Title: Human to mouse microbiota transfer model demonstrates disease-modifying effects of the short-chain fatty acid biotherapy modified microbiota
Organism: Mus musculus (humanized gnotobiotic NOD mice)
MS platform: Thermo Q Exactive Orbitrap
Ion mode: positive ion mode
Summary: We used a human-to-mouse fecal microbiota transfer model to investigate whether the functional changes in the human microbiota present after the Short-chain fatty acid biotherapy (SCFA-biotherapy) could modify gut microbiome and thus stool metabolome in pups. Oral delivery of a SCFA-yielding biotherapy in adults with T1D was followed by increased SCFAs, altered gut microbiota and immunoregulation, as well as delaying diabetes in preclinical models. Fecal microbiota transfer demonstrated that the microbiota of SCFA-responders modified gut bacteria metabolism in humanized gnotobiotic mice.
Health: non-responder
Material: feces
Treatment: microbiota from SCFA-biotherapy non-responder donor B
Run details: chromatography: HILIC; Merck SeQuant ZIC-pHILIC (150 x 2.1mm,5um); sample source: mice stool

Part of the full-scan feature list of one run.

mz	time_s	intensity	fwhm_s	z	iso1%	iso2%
360.2134	579	1.5e6	15	-	-	-
320.1974	579	1.4e6	26	-	-	-
278.0645	579	1.3e6	20	-	-	-
374.2059	579	1.2e6	33	-	-	-
241.0822	579	1.1e6	25	-	-	-
437.1895	579	1.0e6	18	-	-	-
238.0828	580	3.6e6	18	-	-	-
416.1552	580	2.2e6	34	-	-	-
276.1082	580	1.9e6	57	-	-	-
282.0973	580	1.6e6	63	-	-	-
370.1640	581	1.4e6	13	-	-	-
132.0659	581	1.1e6	18	-	-	-
170.0929	581	1.1e6	17	-	-	-
120.0658	581	1.0e6	14	-	-	-
400.1594	582	2.1e6	45	-	-	-
172.0609	582	1.0e6	29	-	-	-
247.1086	583	4.0e6	20	-	-	-
257.0857	583	2.6e6	21	-	-	-
100.0394	583	1.4e6	14	-	-	-
134.0814	583	1.3e6	23	-	-	-
250.0938	583	1.1e6	40	-	-	-
243.0974	583	1.1e6	18	-	-	-
361.1629	583	1.1e6	12	-	-	-
117.0661	583	1.0e6	13	-	-	-
330.2139	584	2.4e6	18	-	-	-
404.1550	584	1.3e6	75	-	-	-
377.1352	584	1.2e6	26	-	-	-
171.1132	585	2.5e6	136	-	-	-
177.0664	585	1.8e6	18	-	-	-
352.1592	585	1.1e6	25	-	-	-
191.1031	585	1.1e6	31	-	-	-
210.1131	586	2.5e6	35	-	-	-
239.1142	586	2.1e6	17	-	-	-
344.1829	586	1.9e6	16	-	-	-
364.1599	586	1.2e6	57	-	-	-
143.0818	587	4.1e6	14	-	-	-
138.0552	587	3.5e6	15	-	-	-
336.1289	587	2.2e6	18	-	-	-
318.1184	587	1.4e6	50	-	-	-
421.1618	587	1.1e6	20	-	-	-
